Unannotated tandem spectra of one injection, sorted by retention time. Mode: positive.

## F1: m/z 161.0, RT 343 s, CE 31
128.1,0.07  129.0,1.00  143.1,0.08

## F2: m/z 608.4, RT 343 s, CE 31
558.8,0.05  559.5,0.10  575.5,0.03  589.2,0.04  590.6,0.50  591.3,1.00

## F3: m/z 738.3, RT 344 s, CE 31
288.9,1.00  359.9,0.07  361.0,0.34  431.2,0.03  432.2,0.10  433.0,0.43  504.2,0.11  505.0,0.29  576.1,0.05  576.9,0.20  648.0,0.04  649.1,0.13  720.3,0.10  721.1,0.80

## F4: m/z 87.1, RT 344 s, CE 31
55.1,1.00  57.2,0.08  69.2,0.64

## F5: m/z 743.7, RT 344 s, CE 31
288.9,0.14  289.9,0.14  290.8,0.09  327.5,0.09  361.2,0.07  362.3,0.15  399.9,0.07  432.5,0.14  433.7,0.20  436.1,0.08  493.4,0.08  505.9,0.10  509.0,0.11  541.3,0.14  542.4,0.16  570.5,0.07  578.3,0.09  581.3,0.22  635.7,0.07  639.3,0.07  669.5,0.09  671.6,0.11  675.5,0.08  681.4,0.14  682.7,0.12  693.0,0.17  697.5,0.07  698.7,0.07  707.0,0.12  711.5,0.31  712.6,0.24  716.6,0.08  724.6,0.42  725.2,1.00  726.1,0.11  733.3,0.12

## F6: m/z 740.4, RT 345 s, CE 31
288.9,0.58  290.0,0.09  360.9,0.25  362.0,0.05  432.2,0.09  433.0,0.28  434.0,0.07  504.2,0.08  505.1,0.23  506.0,0.08  576.4,0.05  577.1,0.13  578.1,0.06  649.1,0.10  650.1,0.05  720.4,0.16  721.2,1.00  722.1,0.32

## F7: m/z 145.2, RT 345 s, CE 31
85.1,1.00  86.1,0.06  99.1,0.04  103.2,0.05  127.1,0.56

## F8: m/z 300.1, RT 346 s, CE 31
225.0,0.05  253.1,0.04  255.1,0.06  257.2,0.05  267.1,0.31  268.1,0.04  269.1,0.09  271.0,0.22  272.1,0.04  273.0,0.05  281.2,0.20  283.0,1.00  285.0,0.04

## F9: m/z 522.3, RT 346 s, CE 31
216.0,0.03  216.7,0.11  288.5,0.12  289.1,0.38  360.6,0.07  361.2,0.05  432.4,0.03  433.1,0.10  489.3,0.10  490.4,0.05  503.4,0.13  504.3,0.08  505.0,1.00  522.6,0.07

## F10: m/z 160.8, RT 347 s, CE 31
128.3,0.10  129.0,1.00  143.1,0.08

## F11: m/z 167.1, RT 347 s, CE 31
120.1,0.06  134.9,1.00  149.1,0.04  153.0,0.03

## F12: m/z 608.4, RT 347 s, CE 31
559.6,0.09  590.1,0.14  591.2,1.00

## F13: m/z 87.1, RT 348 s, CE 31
55.1,1.00  57.1,0.10  69.1,0.45

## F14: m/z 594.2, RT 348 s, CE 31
216.6,0.09  288.4,0.12  289.0,0.46  309.5,0.06  337.2,0.05  360.7,0.18  431.9,0.06  433.1,0.17  447.4,0.03  504.2,0.04  505.1,0.12  535.3,0.20  543.5,0.03  552.5,0.03  559.7,0.06  560.5,0.16  561.4,0.27  562.4,0.11  574.7,0.05  575.7,0.08  577.0,1.00

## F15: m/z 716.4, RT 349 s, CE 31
575.4,1.00

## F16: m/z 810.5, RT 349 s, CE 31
288.3,0.16  288.9,1.00  296.4,0.04  360.5,0.28  361.2,0.24  431.4,0.03  432.2,0.10  433.0,0.62  503.9,0.12  504.9,0.46  551.3,0.29  552.3,0.51  553.2,0.08  575.4,0.04  576.2,0.09  577.0,0.33  648.3,0.11  649.1,0.22  715.4,0.04  720.2,0.06  721.1,0.16  748.6,0.05  749.5,0.06  750.4,0.04  751.4,0.20  773.5,0.06  777.4,0.06  790.3,0.04  791.3,0.13  792.6,0.22  793.2,0.63

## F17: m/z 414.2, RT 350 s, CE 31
171.0,0.10  189.1,0.11  295.3,0.72  296.3,0.06  297.3,0.06  301.2,1.00  302.2,0.11  303.2,0.08  311.3,0.09  313.1,0.09  317.4,0.05  319.2,0.10  321.3,0.09  322.2,0.09  327.0,0.07  329.1,0.07  339.5,0.10  341.0,0.10  350.8,0.06  353.1,0.15  353.9,0.08  355.0,0.12  367.2,0.19  369.4,0.39  370.6,0.10  371.2,0.55  377.2,0.08  381.2,0.46  382.3,0.11  383.4,0.09  385.0,0.40  387.2,0.19  389.2,0.15  395.2,0.48  396.4,0.12  397.1,0.09

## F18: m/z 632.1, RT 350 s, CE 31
273.6,0.06  311.3,0.07  326.5,0.07  327.3,0.24  341.2,0.06  347.2,0.09  349.2,0.15  361.3,0.14  393.3,1.00  394.3,0.24  395.4,0.61  410.2,0.11  411.0,0.10  412.1,0.05  412.9,0.19  417.1,0.06  513.5,0.06  547.3,0.07  557.6,0.06  569.6,0.06  570.6,0.10  571.5,0.06  585.5,0.05  586.8,0.06  587.7,0.06  599.4,0.89  600.6,0.53  601.5,0.09  602.8,0.08  611.7,0.05  612.9,0.13  613.5,0.58  614.6,0.21  616.9,0.06  617.6,0.14  619.5,0.06

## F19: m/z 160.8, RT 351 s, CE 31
128.2,0.09  129.0,1.00  142.1,0.04  143.1,0.10

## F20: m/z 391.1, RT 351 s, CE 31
149.0,1.00  167.0,0.17  174.2,0.07  181.3,0.06  190.2,0.10  195.0,0.08  245.3,0.05  260.6,0.07  278.9,0.20  285.3,0.05  289.2,0.11  290.6,0.07  301.5,0.05  305.3,0.07  316.2,0.07  317.4,0.07  321.6,0.05  331.3,0.05  333.4,0.05  334.2,0.06  343.4,0.05  345.1,0.12  347.1,0.07  349.3,0.07  354.1,0.06  358.2,0.13  359.3,0.34  360.1,0.07  361.3,0.10  363.6,0.09  368.9,0.08  372.8,0.09  373.4,0.20  375.7,0.10  377.0,0.06  391.4,0.12

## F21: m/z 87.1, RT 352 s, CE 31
55.1,1.00  57.2,0.11  69.1,0.55

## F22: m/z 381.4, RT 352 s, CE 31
113.9,0.06  149.1,0.06  151.1,0.11  177.4,0.08  191.8,0.22  211.1,0.09  223.1,0.07  238.9,0.15  249.2,0.07  264.4,0.10  267.4,0.07  273.0,0.05  287.3,0.06  292.7,0.15  293.4,0.09  296.0,0.24  303.5,0.07  308.2,0.07  311.3,0.19  319.2,0.08  321.3,0.35  323.2,0.10  324.2,0.08  325.1,0.06  337.2,0.12  339.2,0.24  340.0,0.23  345.2,0.39  348.4,0.23  349.3,1.00  351.3,0.09  353.7,0.16  363.3,0.51  364.3,0.08  365.2,0.07  372.1,0.07

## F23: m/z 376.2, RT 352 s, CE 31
359.1,1.00

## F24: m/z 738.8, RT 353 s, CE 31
288.8,0.88  343.2,0.13  345.2,0.27  347.3,0.37  360.5,0.36  361.1,0.22  429.1,0.11  432.7,0.46  473.2,0.10  504.1,0.11  504.9,0.39  577.0,0.26  591.7,0.16  597.5,0.69  648.9,0.19  669.2,0.09  671.3,0.09  673.9,0.09  676.8,0.12  677.8,0.21  679.3,0.21  691.5,0.28  692.4,0.10  693.3,0.22  695.4,0.25  702.8,0.19  703.5,0.16  705.3,0.25  706.4,0.24  707.6,0.26  709.3,0.09  714.1,0.08  720.4,0.52  721.4,1.00  723.0,0.10  738.6,0.10

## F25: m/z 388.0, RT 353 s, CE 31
223.0,0.08  226.8,0.09  247.2,0.06  271.1,0.09  287.3,0.06  288.0,0.06  289.6,0.06  290.4,0.07  296.4,0.25  299.4,0.06  317.1,0.08  321.2,0.10  327.0,0.72  327.9,0.14  331.2,0.12  338.2,0.08  339.2,0.08  341.2,0.27  342.3,0.13  343.1,0.15  344.7,0.09  353.2,0.06  355.1,0.72  356.1,0.38  357.2,0.50  358.9,1.00  360.0,0.17  361.1,0.16  367.0,0.06  369.2,0.29  370.7,0.53  371.5,0.59  372.4,0.11  374.2,0.07  376.9,0.16  380.7,0.10

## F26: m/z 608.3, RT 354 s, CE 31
337.3,0.05  549.3,0.04  559.5,0.10  575.3,0.07  577.7,0.03  589.1,0.10  590.3,0.45  591.2,1.00

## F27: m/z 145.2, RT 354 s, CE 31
85.1,1.00  86.2,0.06  99.2,0.03  103.1,0.05  127.0,0.52

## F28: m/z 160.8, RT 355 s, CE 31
116.9,0.03  128.3,0.07  129.0,1.00  143.0,0.07

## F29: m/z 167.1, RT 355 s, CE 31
120.1,0.05  134.9,1.00  149.1,0.03  152.8,0.03

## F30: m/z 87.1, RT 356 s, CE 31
55.1,1.00  57.2,0.09  69.1,0.52

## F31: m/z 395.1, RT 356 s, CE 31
153.2,1.00  264.8,0.18

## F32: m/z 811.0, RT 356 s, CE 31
417.3,1.00

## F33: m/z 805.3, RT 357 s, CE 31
264.4,0.33  343.1,0.21  369.0,0.23  486.3,0.22  522.2,0.19  609.0,0.23  644.5,0.19  649.1,0.19  659.4,0.18  660.6,0.24  680.8,0.33  687.5,0.33  713.6,0.23  743.7,0.19  745.2,0.39  746.5,0.37  747.4,0.19  748.4,0.24  758.4,0.20  762.2,0.20  764.4,0.18  766.9,0.74  769.4,0.30  771.7,0.38  773.4,1.00  774.4,0.40  776.7,0.30  781.4,0.20  782.8,0.20  784.5,0.18  785.6,0.34  786.3,0.53  787.9,0.74  789.0,0.31  791.4,0.19  795.2,0.31

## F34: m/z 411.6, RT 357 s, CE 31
134.2,0.12  135.3,0.05  181.0,0.14  259.1,0.74  271.2,0.29  281.3,0.28  282.7,0.07  285.1,0.13  298.3,0.26  311.4,0.09  325.2,0.36  326.9,0.31  329.2,0.30  336.9,0.27  339.2,0.14  351.0,0.14  366.8,1.00  368.0,0.15  368.9,0.34  378.0,0.05  380.9,0.88  382.5,0.37  383.4,0.46  384.7,0.38  393.7,0.42  395.2,0.38  396.2,0.07  397.2,0.26  399.5,0.05  400.9,0.19

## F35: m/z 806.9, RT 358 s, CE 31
264.4,1.00  265.2,0.40  275.4,0.30  291.4,0.21  411.4,0.21  465.5,0.19  523.2,0.19  524.1,0.28  570.4,0.17  608.8,0.71  609.7,0.22  614.6,0.20  626.8,0.49  643.1,0.33  645.8,0.20  652.9,0.24  654.6,0.19  655.3,0.23  665.2,0.29  669.9,0.27  683.2,0.18  684.0,0.18  696.2,0.20  715.6,0.22  723.4,0.29  730.3,0.31  731.6,0.18  746.8,0.21  754.4,0.18  761.2,0.23  762.2,0.32  764.9,0.22  775.2,0.24  787.6,0.46  788.9,0.21  795.2,0.31

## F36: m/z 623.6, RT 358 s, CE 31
314.1,0.08  370.3,0.23  426.1,1.00  426.9,0.35  453.1,0.04  475.3,0.04  514.8,0.03  587.2,0.06

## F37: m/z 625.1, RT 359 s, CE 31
314.2,0.06  315.2,0.05  370.4,0.16  371.4,0.11  372.3,0.03  426.4,1.00  427.4,0.69  428.2,0.21

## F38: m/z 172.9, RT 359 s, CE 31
141.0,1.00

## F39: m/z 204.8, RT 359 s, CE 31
84.1,0.04  149.1,0.05  154.0,0.06  157.1,0.05  158.2,0.05  159.1,0.05  160.1,0.14  161.0,1.00  163.1,0.10  169.5,0.07  170.2,0.13  172.1,0.06  173.0,0.13  176.8,0.10  179.1,0.18  186.2,0.19  187.1,0.49  188.1,0.08

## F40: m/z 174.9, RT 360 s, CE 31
143.1,1.00

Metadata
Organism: Rattus norvegicus
Mass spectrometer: Thermo Q Exactive Orbitrap
Sample: method: positive mode, reversed phase C18-PFP; material: brain tissue; chromatography: Reversed phase; ACE Excel 2 C18-PFP (100 x 2.1mm, 2um)
Project: Cocaine administration and withdrawal
